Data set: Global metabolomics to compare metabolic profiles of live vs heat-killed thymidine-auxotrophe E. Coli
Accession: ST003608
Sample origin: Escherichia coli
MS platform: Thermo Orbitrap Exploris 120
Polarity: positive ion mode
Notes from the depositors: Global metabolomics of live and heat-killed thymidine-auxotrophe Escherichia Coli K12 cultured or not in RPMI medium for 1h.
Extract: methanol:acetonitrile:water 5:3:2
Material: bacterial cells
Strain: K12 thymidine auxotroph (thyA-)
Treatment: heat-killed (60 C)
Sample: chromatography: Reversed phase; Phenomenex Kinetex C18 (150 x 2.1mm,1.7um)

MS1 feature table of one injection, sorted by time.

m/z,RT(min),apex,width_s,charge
95.061,2.82,1.2e5,4,-
175.098,2.82,1.0e5,4,-
432.841,2.82,5.2e4,12,-
124.051,2.82,5.1e4,6,-
117.066,2.82,4.5e4,5,-
142.134,2.82,4.2e4,4,-
127.106,2.82,4.0e4,9,-
177.077,2.82,3.8e4,4,-
753.365,2.83,7.0e5,2,1
776.441,2.83,4.2e5,2,1
748.409,2.83,2.1e5,2,1
226.012,2.83,2.1e5,74,-
731.383,2.83,1.2e5,2,1
355.282,2.83,1.1e5,3,-
660.460,2.83,5.7e4,6,-
167.986,2.83,5.4e4,25,-
799.420,2.83,4.7e4,2,-
211.946,2.83,4.5e4,37,-
277.910,2.83,4.2e4,26,-
255.645,2.83,4.0e4,1,-
354.932,2.83,3.9e4,25,-
118.528,2.83,3.8e4,14,-
294.866,2.83,3.8e4,12,-
366.849,2.83,3.7e4,21,-
333.300,2.83,3.4e4,1,-
186.981,2.83,9.4e5,33,1
139.988,2.83,7.2e5,52,-
185.989,2.83,1.3e5,74,-
165.991,2.83,1.2e5,55,-
304.894,2.83,7.8e4,14,-
100.014,2.83,5.7e4,3,-
235.132,2.83,4.8e4,1,-
190.978,2.83,3.8e4,62,-
441.301,2.83,3.5e4,1,-
621.347,2.83,1.2e5,4,-
695.447,2.83,1.0e5,7,1
206.894,2.83,8.3e4,27,-
666.405,2.83,7.6e4,4,-
132.531,2.84,6.1e5,51,-
110.522,2.84,1.5e5,8,-
90.008,2.84,4.5e4,3,-
69.994,2.84,3.4e4,5,-
643.329,2.84,1.4e5,4,1
690.492,2.85,6.5e4,6,-
622.351,2.85,5.6e4,3,-
88.509,2.85,3.8e4,8,-
667.409,2.85,3.4e4,3,-
91.505,2.85,2.4e5,53,-
159.969,2.85,4.3e4,8,-
372.882,2.85,4.2e4,13,-
140.991,2.85,3.8e4,35,-
130.522,2.85,3.4e4,12,-
114.017,2.86,1.5e5,26,-
172.956,2.86,6.2e4,15,-
143.981,2.86,5.0e4,47,-
100.014,2.86,4.6e4,1,-
390.284,2.86,3.7e4,3,-
394.864,2.86,3.5e4,16,-
101.509,2.86,5.8e4,24,-
270.316,2.86,3.7e4,15,-
563.369,2.87,1.2e5,5,1
549.353,2.87,6.4e4,11,-
224.989,2.87,5.0e4,29,-
769.359,2.87,4.2e4,1,-
181.014,2.87,6.7e4,54,-
152.047,2.87,4.5e4,8,-
180.990,2.87,4.5e4,10,-
176.954,2.87,3.4e4,8,-
242.848,2.88,6.3e4,25,-
164.101,2.88,3.9e4,3,-
90.507,2.88,7.4e5,39,-
145.954,2.88,6.7e4,66,-
100.014,2.88,5.1e4,9,-
175.098,2.88,9.7e4,2,-
133.033,2.88,6.7e4,7,-
243.135,2.88,4.1e4,4,-
206.104,2.88,3.5e4,4,-
193.108,2.88,3.4e4,6,-
744.593,2.89,5.1e4,15,1
132.035,2.89,1.7e5,30,-
686.473,2.89,1.1e5,12,1
469.329,2.89,6.2e4,6,-
232.182,2.89,6.0e4,2,-
558.413,2.89,5.8e4,5,-
666.498,2.89,3.6e4,8,-
673.465,2.89,3.4e4,6,-
100.510,2.90,3.5e5,42,-
539.349,2.90,4.4e4,2,-
185.983,2.90,3.4e4,29,-
563.335,2.90,2.4e5,2,1
423.287,2.90,1.7e5,2,1
110.522,2.90,1.3e5,4,-
558.379,2.90,9.8e4,2,1
679.416,2.90,6.0e4,3,1
541.387,2.90,4.5e4,5,-
209.946,2.90,3.8e4,15,-
708.456,2.90,3.6e4,11,-
308.816,2.90,3.5e4,21,-
586.411,2.91,1.6e5,2,1
447.347,2.91,4.3e4,4,-
